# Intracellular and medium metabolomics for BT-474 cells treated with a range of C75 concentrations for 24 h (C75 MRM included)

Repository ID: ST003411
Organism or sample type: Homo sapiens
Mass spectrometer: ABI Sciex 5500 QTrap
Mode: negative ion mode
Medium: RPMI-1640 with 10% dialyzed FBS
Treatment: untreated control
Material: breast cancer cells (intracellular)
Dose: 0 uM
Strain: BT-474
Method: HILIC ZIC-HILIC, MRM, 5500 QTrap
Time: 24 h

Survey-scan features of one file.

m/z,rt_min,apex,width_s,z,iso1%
87.009,7.91,9.4e3,24,-,-
426.020,7.91,1.6e3,10,-,-
408.011,7.93,2.9e3,10,-,-
408.011,7.99,1.9e3,5,-,-
99.009,8.01,2.5e3,11,-,-
78.960,8.12,2.4e3,11,-,-
78.960,8.18,2.7e3,8,-,-
78.960,8.55,1.2e3,6,-,-
408.011,8.57,8.0e2,4,-,-
78.960,8.64,2.1e3,6,-,-
78.960,8.81,1.9e3,8,-,-
111.009,8.83,4.5e6,37,-,-
173.009,8.83,4.0e5,37,-,-
408.011,8.83,8.0e2,5,-,-
408.011,9.27,5.0e2,7,-,-
78.960,9.30,1.2e3,8,-,-
78.960,9.31,1.7e3,16,-,-
131.083,13.02,1.4e6,19,-,-
156.078,13.02,8.5e4,19,-,-
173.009,16.30,6.0e3,35,-,-
